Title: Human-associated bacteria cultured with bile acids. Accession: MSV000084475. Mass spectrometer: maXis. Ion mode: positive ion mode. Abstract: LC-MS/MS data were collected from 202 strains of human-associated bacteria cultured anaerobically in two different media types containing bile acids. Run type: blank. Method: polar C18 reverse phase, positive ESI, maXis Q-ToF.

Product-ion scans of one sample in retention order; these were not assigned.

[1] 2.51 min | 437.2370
m/z: 84.962 135.068 136.075 162.920 194.903 203.053 215.899 233.092 260.965 290.985 298.850 301.855 318.859 327.004 333.198 340.901 350.322 385.842 437.233
INTENSITY: 10 12 7 6 7 7 10 6 7 6 6 4 6 7 14 10 8 5 100

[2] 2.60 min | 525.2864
m/z: 84.082 129.101 146.029 185.164 224.932 260.926 268.110 296.922 298.966 303.176 312.903 325.082 333.195 346.885 366.963 383.172 386.799 388.201 403.328 409.210 413.857 422.936 448.815 449.900 480.909 501.792 525.290
INTENSITY: 7 8 10 7 10 8 6 8 6 7 5 9 10 8 8 7 8 5 11 8 6 7 5 5 5 7 100

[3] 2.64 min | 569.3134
m/z: 86.095 90.927 152.053 164.912 188.921 211.107 233.026 249.069 310.965 325.969 328.931 336.884 348.830 368.859 385.830 397.926 402.866 418.823 426.797 461.897 474.792 474.853 482.316 490.920 493.721 498.823 554.370 569.314
INTENSITY: 6 10 7 5 6 5 6 6 6 5 6 7 8 5 6 6 7 7 7 6 6 6 5 7 7 6 6 100

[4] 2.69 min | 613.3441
m/z: 82.943 84.079 112.075 115.090 120.077 131.960 167.081 183.111 247.101 269.131 275.976 288.889 304.886 364.880 381.225 386.221 394.218 399.480 404.797 415.134 425.225 433.805 435.862 488.980 495.218 502.850 609.280 613.338
INTENSITY: 10 29 8 13 22 12 9 9 9 12 13 15 13 11 8 12 8 9 10 8 11 9 11 9 13 9 9 100

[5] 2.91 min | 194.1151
m/z: 79.053 82.935 84.959 105.073 107.047 109.058 115.004 129.019 132.000 135.043 136.047 137.052 138.027 145.065 150.111 164.985 194.117
INTENSITY: 7 10 5 12 36 7 7 6 9 100 6 6 10 8 9 6 10

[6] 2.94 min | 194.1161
m/z: 79.050 83.929 84.959 89.040 96.969 97.991 98.062 107.048 107.958 108.053 109.960 119.962 119.995 121.088 132.966 135.044 136.047 137.023 146.060 152.022 154.952 168.926 170.958 172.952
INTENSITY: 8 5 11 4 3 5 7 54 4 4 5 5 4 4 5 100 5 5 6 5 7 5 5 4

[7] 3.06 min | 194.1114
m/z: 83.937 98.062 98.976 107.049 107.958 108.051 131.969 135.043 136.044 136.950 150.016 152.952 154.036 161.003
INTENSITY: 7 12 8 35 5 6 4 100 13 9 8 5 9 5

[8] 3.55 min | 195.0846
m/z: 77.037 84.959 100.075 107.049 108.050 131.950 134.028 135.045 140.953 144.962 150.997 152.949 176.045 176.117 184.071
INTENSITY: 11 7 8 62 8 5 10 100 7 7 9 11 6 7 6

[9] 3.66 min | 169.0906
m/z: 84.959 87.993 88.950 95.045 98.986 102.968 115.005 116.935 136.928 139.122 143.995
INTENSITY: 100 9 13 6 9 37 6 15 7 9 5

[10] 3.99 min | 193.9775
m/z: 78.923 107.049 108.053 116.004 135.044 135.090 136.045 152.086 188.923
INTENSITY: 5 54 8 6 100 6 18 7 6

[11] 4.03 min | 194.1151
m/z: 91.053 95.042 98.059 107.049 132.989 134.913 135.043 136.928 150.893 159.968 161.959 194.118
INTENSITY: 6 4 5 89 4 8 100 6 5 5 7 14

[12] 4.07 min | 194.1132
m/z: 99.004 107.046 107.909 121.078 126.043 134.938 135.044 136.085 136.938 138.054 139.087 150.010 178.923 192.146
INTENSITY: 7 55 6 7 9 5 100 6 7 6 4 6 7 9

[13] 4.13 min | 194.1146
m/z: 80.991 84.054 84.959 97.051 97.990 107.049 107.928 107.952 118.921 133.065 135.043 136.048 160.917 171.035
INTENSITY: 4 6 17 4 3 87 4 3 5 5 100 8 4 4

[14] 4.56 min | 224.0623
m/z: 97.969 101.953 116.969 120.981 136.931 141.022 145.995 148.960 151.026 169.032 181.985 191.005 192.996 193.113 195.116 207.031 208.035 209.011 222.121
INTENSITY: 14 27 10 19 18 17 18 24 20 13 13 100 47 20 21 37 29 54 17

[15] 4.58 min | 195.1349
m/z: 80.026 107.049 108.049 128.951 129.977 134.827 135.044 136.045 137.044 140.947 154.075 158.048 169.136
INTENSITY: 9 69 8 8 7 6 100 18 7 8 6 6 10

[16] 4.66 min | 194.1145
m/z: 84.957 93.070 105.044 107.049 107.927 108.054 113.937 124.113 125.069 132.012 135.043 136.047 154.943 194.116
INTENSITY: 3 5 4 45 6 3 3 6 3 4 100 18 4 22

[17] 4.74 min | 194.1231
m/z: 95.049 104.056 107.049 109.063 135.042 168.066 175.116 178.082
INTENSITY: 7 6 67 6 100 8 4 5

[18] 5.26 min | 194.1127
m/z: 92.019 95.051 101.011 105.076 107.048 108.051 116.989 117.998 125.093 133.062 135.044 136.048 148.088
INTENSITY: 5 5 5 7 100 5 7 5 9 6 98 5 11

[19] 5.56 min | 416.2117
m/z: 90.977 103.056 107.089 119.086 124.005 132.006 133.077 164.922 173.908 181.028 182.989 206.915 210.926 234.932 236.932 243.068 272.899 315.074 317.011 326.909 332.886 399.225 414.293
INTENSITY: 12 15 12 100 13 10 10 10 5 11 8 8 9 6 10 8 10 7 11 7 9 7 9

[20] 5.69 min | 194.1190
m/z: 84.936 105.073 107.048 116.930 135.044 136.047 137.090 149.108 154.079 156.964 172.954
INTENSITY: 5 7 66 5 100 12 5 4 4 4 8

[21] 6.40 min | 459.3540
m/z: 130.155 144.959 158.078 158.966 166.913 227.201 265.248 347.288 457.258 459.351
INTENSITY: 4 6 8 6 7 6 7 6 6 100

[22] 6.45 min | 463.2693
m/z: 157.103 158.967 193.009 193.157 194.933 211.070 252.886 259.128 299.057 341.030 359.216 362.027 374.243 396.264 431.151 446.021 446.380 460.301 460.365 461.317
INTENSITY: 49 70 60 60 57 70 100 41 60 76 76 49 43 57 32 41 59 63 51 84

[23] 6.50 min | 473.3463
m/z: 128.956 133.060 134.978 164.108 184.882 200.952 242.930 256.235 343.128 377.236 387.200 411.110 415.298 416.309 459.659 470.493 471.325 473.341
INTENSITY: 11 6 5 6 4 48 6 6 8 7 5 6 17 3 4 7 5 100

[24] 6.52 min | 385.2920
m/z: 116.056 128.957 149.043 151.079 157.099 159.003 167.054 179.038 182.894 184.891 207.031 223.056 225.042 227.020 233.156 281.052 289.089 299.066 311.164 316.193 331.262 355.069 383.209 385.292
INTENSITY: 3 2 3 2 4 4 3 3 3 5 14 5 13 2 2 3 4 11 2 2 3 2 2 100

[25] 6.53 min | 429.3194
m/z: 90.976 95.084 123.117 156.987 158.963 227.199 311.296 324.317 338.342 359.956 371.267 426.372 427.301 429.321
INTENSITY: 42 4 3 3 22 3 3 5 2 2 3 3 9 100

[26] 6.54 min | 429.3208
m/z: 90.976 108.991 123.081 158.964 212.237 225.951 261.126 290.194 317.115 326.968 345.202 359.214 368.823 371.455 382.252 411.067 423.170 425.891 427.304 429.320
INTENSITY: 34 4 3 21 2 3 2 3 2 2 2 2 1 1 2 1 2 1 4 100

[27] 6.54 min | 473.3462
m/z: 90.053 105.067 132.982 200.953 221.181 237.145 245.098 251.137 255.246 328.072 329.169 333.181 417.250 457.376 471.338 473.345
INTENSITY: 4 4 4 15 3 4 3 3 5 4 2 3 3 4 11 100

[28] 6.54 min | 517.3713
m/z: 128.954 149.036 174.960 184.885 193.125 213.113 216.022 256.263 257.265 285.269 316.182 323.186 363.162 378.250 388.254 413.200 427.316 515.354 517.367
INTENSITY: 13 5 8 8 9 4 12 9 6 7 5 7 5 5 8 8 5 6 100

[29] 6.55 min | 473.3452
m/z: 85.063 90.978 91.053 106.963 184.891 198.952 200.954 207.137 227.196 228.234 273.184 283.269 307.123 345.165 361.282 413.188 413.334 415.304 451.146 471.301 471.326 473.342
INTENSITY: 6 6 6 8 5 4 24 7 5 6 7 6 7 5 3 6 5 3 5 3 5 100

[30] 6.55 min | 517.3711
m/z: 106.965 128.952 135.001 140.081 158.966 174.958 207.178 220.168 226.955 268.179 311.117 325.156 373.328 374.353 486.261 515.362 517.369
INTENSITY: 7 15 6 9 17 5 10 4 6 6 7 6 5 7 8 6 100

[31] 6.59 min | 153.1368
m/z: 84.066 96.081 111.099 112.097 116.969 125.109 133.074 153.140
INTENSITY: 7 18 9 12 5 10 10 100

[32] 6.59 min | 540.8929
m/z: 90.975 124.083 135.000 138.134 150.922 158.958 174.954 191.073 200.953 224.877 226.879 245.117 256.265 268.943 283.253 284.279 284.312 309.295 311.295 320.850 331.182 364.214 406.758 479.283 538.261 538.346 539.271 539.337
INTENSITY: 4 4 3 5 4 4 3 4 100 4 6 4 11 3 3 4 5 3 4 3 4 3 4 3 5 3 4 3

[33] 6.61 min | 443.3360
m/z: 126.090 128.955 156.178 158.120 173.018 184.891 186.084 186.894 315.163 315.189 335.980 400.251 440.350 441.318 443.336
INTENSITY: 8 12 6 6 7 6 3 4 4 5 8 7 7 15 100

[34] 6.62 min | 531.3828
m/z: 90.976 111.114 128.951 158.965 165.162 200.952 249.117 259.167 283.259 310.839 346.785 350.915 379.152 471.286 497.321 515.321 529.367 531.386
INTENSITY: 6 5 5 8 4 9 11 4 9 6 5 5 4 5 6 6 17 100

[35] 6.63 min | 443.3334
m/z: 81.073 128.952 143.129 158.962 212.194 224.882 273.177 312.300 315.113 376.278 441.325 443.334
INTENSITY: 4 7 2 3 4 4 3 3 3 4 14 100

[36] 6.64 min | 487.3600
m/z: 90.975 102.091 106.084 128.952 184.886 200.201 226.955 227.194 228.231 247.244 255.231 256.258 258.149 283.261 283.335 284.264 311.292 312.295 377.240 397.209 429.313 438.263 441.973 443.190 484.474 485.351 485.477 487.360
INTENSITY: 3 4 2 4 2 7 2 2 13 2 7 3 2 22 2 6 4 2 2 2 3 2 2 2 14 4 5 100

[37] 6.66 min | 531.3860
m/z: 90.977 122.979 184.886 193.114 200.952 213.109 226.950 227.091 228.227 263.872 288.157 324.836 326.988 355.246 386.792 396.274 468.320 473.312 529.368 531.388
INTENSITY: 3 1 2 1 2 2 2 1 1 1 2 1 2 1 2 1 1 2 2 100

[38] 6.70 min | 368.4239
m/z: 95.083 184.887 202.897 223.090 250.180 252.872 296.287 301.882 307.238 342.060 368.423
INTENSITY: 4 16 2 2 2 2 4 4 3 2 100

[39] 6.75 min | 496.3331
m/z: 90.976 123.117 158.963 159.968 182.892 184.885 212.231 213.236 221.083 224.937 226.876 226.952 252.968 261.293 283.263 311.257 313.160 314.206 359.249 375.160 379.236 389.199 430.989 433.325 441.379 493.396 494.223 494.464
INTENSITY: 41 7 96 6 5 8 13 7 8 6 7 100 9 8 7 9 5 6 8 5 10 6 6 5 7 10 7 8

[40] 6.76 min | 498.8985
m/z: 83.061 90.976 97.099 123.080 156.987 158.964 182.892 184.892 212.242 226.874 226.949 228.229 252.879 263.236 273.143 283.263 296.999 311.295 331.225 401.303 431.070 437.206 496.171 496.334 496.819 497.322
INTENSITY: 21 97 10 9 11 100 11 20 8 8 50 10 26 7 11 17 8 16 7 9 7 8 8 42 21 36

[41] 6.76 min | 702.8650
m/z: 90.976 125.021 140.061 147.120 158.962 184.072 194.157 226.878 226.952 238.056 244.970 252.879 258.949 294.864 294.937 360.858 362.848 362.927 363.914 386.761 396.822 430.843 430.908 454.142 454.760 489.317 700.401 700.468
INTENSITY: 18 5 5 4 21 7 6 4 100 4 4 5 4 11 4 4 7 18 5 4 4 5 5 4 4 5 4 4

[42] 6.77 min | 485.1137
m/z: 80.946 97.062 147.120 149.016 158.970 200.198 228.233 240.239 255.248 256.229 256.252 270.253 273.143 276.121 284.808 296.125 300.910 311.289 325.207 345.235 418.984 447.229 469.284 477.165 480.244 482.508 485.112
INTENSITY: 4 5 7 7 9 7 4 7 7 8 5 7 7 4 4 7 5 10 5 7 4 5 4 6 5 4 100

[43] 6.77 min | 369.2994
m/z: 91.056 101.058 109.082 139.042 184.889 185.887 199.047 233.982 258.027 264.860 285.015 286.006 367.196 369.301
INTENSITY: 9 15 12 13 9 35 9 7 8 9 14 15 10 100

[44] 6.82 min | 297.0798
m/z: 90.976 158.963 159.966 168.014 184.891 212.002 254.136 257.168 265.019 267.007 268.993 281.050 282.055 283.030
INTENSITY: 100 18 6 6 37 7 6 9 10 19 5 11 4 23

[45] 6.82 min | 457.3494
m/z: 80.946 121.101 142.955 153.129 158.966 182.891 184.865 184.889 185.891 202.900 211.205 230.240 240.221 242.843 341.212 353.175 397.330 417.246 455.287 455.340 457.354
INTENSITY: 7 9 7 6 7 6 7 39 7 6 4 7 5 6 6 8 5 5 8 22 100

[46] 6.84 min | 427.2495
m/z: 90.977 109.087 137.130 158.963 184.890 189.016 212.205 212.235 226.224 226.953 244.843 255.137 260.852 270.883 301.135 302.145 311.297 317.133 319.345 346.123 357.146 381.371 425.207 425.249 425.295 427.243
INTENSITY: 100 5 7 65 21 8 6 6 8 17 6 6 7 6 7 5 8 6 10 6 9 6 12 5 8 27

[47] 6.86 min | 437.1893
m/z: 128.948 184.887 185.885 188.057 202.899 207.058 226.952 231.026 232.989 252.874 267.138 276.194 277.078 283.262 303.128 357.147 366.381 371.167 375.216 376.351 385.302 389.177 420.345 434.381 435.212 435.377
INTENSITY: 10 100 26 11 10 16 10 17 19 9 14 8 18 16 12 18 9 11 8 9 11 18 10 8 12 20

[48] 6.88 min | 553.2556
m/z: 84.066 90.974 96.087 113.058 128.947 151.072 169.050 184.981 225.045 264.921 268.306 280.946 280.988 283.258 311.288 351.008 353.215 357.150 403.195 419.176 487.149 505.150 550.338 550.634 551.243 551.547 551.621 553.258
INTENSITY: 5 3 3 3 5 5 4 4 4 3 4 4 4 3 4 4 3 3 4 11 4 3 4 16 4 3 7 100

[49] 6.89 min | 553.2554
m/z: 90.977 123.116 128.953 148.983 157.060 165.089 188.026 200.950 202.959 216.922 226.950 267.122 284.296 284.812 318.999 344.311 381.195 415.979 419.181 420.180 453.185 477.426 550.356 550.395 550.623 551.283 551.617 553.256
INTENSITY: 2 2 3 2 2 1 2 3 2 3 5 2 2 2 2 3 2 2 10 4 2 2 2 1 6 2 2 100

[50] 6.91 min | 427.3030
m/z: 90.976 111.118 127.112 128.956 137.059 150.136 156.948 158.963 184.883 185.150 185.889 189.014 189.055 215.117 226.264 226.953 247.130 263.105 311.296 316.132 330.174 357.149 358.156 375.149 387.187 409.125 425.297 427.303
INTENSITY: 85 8 7 8 5 7 6 44 5 9 7 20 5 5 8 19 5 8 12 7 6 11 4 6 6 8 5 100

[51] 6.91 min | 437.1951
m/z: 82.072 83.062 89.059 125.079 149.099 179.024 184.889 185.881 233.211 250.173 252.878 259.090 267.119 279.115 307.149 350.140 357.142 371.164 375.162 381.175 403.312 435.385 437.192
INTENSITY: 4 5 6 5 4 3 37 5 5 6 7 3 5 4 4 4 3 8 3 4 4 4 100
